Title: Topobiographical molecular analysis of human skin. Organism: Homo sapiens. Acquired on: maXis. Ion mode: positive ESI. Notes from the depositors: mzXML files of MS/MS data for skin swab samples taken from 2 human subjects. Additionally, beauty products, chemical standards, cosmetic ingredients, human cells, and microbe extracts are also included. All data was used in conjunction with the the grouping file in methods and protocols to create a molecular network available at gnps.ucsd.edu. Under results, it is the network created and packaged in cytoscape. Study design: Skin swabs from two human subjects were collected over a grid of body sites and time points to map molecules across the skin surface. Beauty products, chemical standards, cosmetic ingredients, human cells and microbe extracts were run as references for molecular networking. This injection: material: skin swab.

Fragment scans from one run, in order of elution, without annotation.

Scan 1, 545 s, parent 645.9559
Abundant: 645.952 | Less abundant: 642.949 / 642.448 / 641.951 / 641.494 / 641.000 / 637.944 / 637.443 / 626.976 / 173.154 / 115.111 | Low abundance: 643.512 / 643.470 / 638.956 / 638.433 / 633.391 / 405.320 / 347.276 / 309.280 / 281.249 / 267.226 / 233.172 / 231.200 / 117.089

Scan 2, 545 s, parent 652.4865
Abundant: 652.483 / 650.506 / 650.005 / 649.503 | Less abundant: 649.431 / 648.932 / 173.152 | Low abundance: 650.442 / 650.328 / 650.114 / 649.937 / 649.149 / 648.472 / 641.494 / 640.989 / 627.975 / 626.980 / 337.105 / 269.253 / 231.196 / 117.090 / 115.077

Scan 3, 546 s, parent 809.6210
Abundant: 809.611 | Less abundant: 806.080 / 643.510 / 641.461 / 640.941 / 640.438 / 233.171 / 175.134 / 173.151 / 117.088 / 115.109 | Low abundance: 808.057 / 807.550 / 805.284 / 802.101 / 770.082 / 627.792 / 587.425 / 487.319 / 427.300 / 403.246 / 397.355 / 371.239 / 328.920 / 307.251 / 299.233 / 270.216 / 241.127 / 227.204 / 215.159 / 203.164 / 193.160 / 174.159 / 157.121 / 121.103 / 116.115

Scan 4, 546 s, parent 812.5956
Abundant: 812.593 / 810.619 / 810.119 / 809.613 | Less abundant: 810.468 / 810.400 / 810.273 / 809.895 / 809.010 / 774.746 / 758.501 / 640.954 / 591.470 / 563.952 / 429.275 / 427.309 / 371.237 / 369.263 / 356.778 / 247.201 / 233.171 / 231.194 / 217.185 / 214.154 / 185.126 / 181.118 / 175.133 / 174.154 / 173.153 / 143.104 / 133.083 / 117.091 / 116.112 / 115.110 / 99.079

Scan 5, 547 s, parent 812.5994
Abundant: 812.593 / 810.615 / 810.115 / 809.614 | Less abundant: 640.946 / 640.438 / 231.195 / 173.152 / 115.111 | Low abundance: 810.349 / 809.990 / 809.278 / 808.980 / 808.534 / 808.290 / 804.078 / 801.094 / 726.475 / 725.414 / 701.891 / 661.459 / 487.315 / 485.325 / 369.255 / 327.757 / 299.745 / 298.745 / 269.718 / 175.134 / 117.090

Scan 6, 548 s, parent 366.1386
Abundant: 366.138 | Less abundant: 362.033 / 149.019

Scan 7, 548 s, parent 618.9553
Abundant: 349.258 / 291.216 / 233.173 / 231.196 / 175.134 / 174.155 / 173.153 / 117.090 / 115.110 | Less abundant: 617.427 / 615.932 / 599.442 / 581.437 / 505.344 / 473.688 / 445.316 / 425.323 / 407.303 / 329.223 / 299.240 / 289.235 / 283.264 / 232.198 / 203.164 / 188.900 / 173.193 / 173.116 / 166.121 / 157.122 / 146.109 / 132.110 / 108.086

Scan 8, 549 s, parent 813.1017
Abundant: 813.092 / 811.124 / 810.615 / 810.116 / 809.614 | Less abundant: 810.301 / 801.594 / 641.486 / 640.946 / 640.443 / 429.276 / 371.239 / 289.237 / 233.175 / 231.196 / 214.153 / 173.152 / 144.078 / 117.093 / 115.111 | Low abundance: 810.193 / 810.000 / 681.318 / 485.337 / 407.306 / 269.721

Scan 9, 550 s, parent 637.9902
Abundant: 635.990 / 635.489 | Less abundant: 629.450 / 627.977 / 627.477 / 626.973 / 231.194 / 173.153 / 117.090 / 115.110 | Low abundance: 629.955 / 628.478 / 347.277 / 327.759 / 298.739 / 289.238 / 233.172 / 175.132 / 174.154

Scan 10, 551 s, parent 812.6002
Abundant: 812.595 / 810.618 / 810.118 / 809.615 | Less abundant: 231.195 / 173.153 / 115.111 | Low abundance: 801.108 / 387.257 / 289.236 / 233.172 / 175.132 / 159.140 / 117.090

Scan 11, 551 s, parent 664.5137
Abundant: 664.508 | Less abundant: 662.545 / 662.504 / 662.428 / 661.475 / 660.549 / 658.961 / 658.466 / 656.495 / 655.989 / 598.279 / 561.410 / 505.326 / 495.266 / 369.786 / 309.277 / 278.731 / 272.201 / 199.166 / 173.152 / 115.111 / 115.074 | Low abundance: 662.812 / 662.636 / 662.470 / 662.155 / 657.124 / 429.285 / 359.261 / 269.719 / 256.155 / 255.161 / 173.099 / 116.111

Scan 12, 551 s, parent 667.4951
Abundant: 667.488 / 665.513 / 665.012 / 664.510 | Less abundant: 665.153 / 658.464 / 657.008 / 656.498 / 655.993 / 405.314 / 233.170 / 231.194 / 173.151 / 117.088 / 115.078 / 95.083 | Low abundance: 663.946 / 663.558 / 652.607 / 439.824 / 385.792 / 357.295 / 347.241 / 327.759 / 325.199 / 298.743 / 290.730 / 290.242 / 285.248 / 272.184 / 234.167 / 159.134
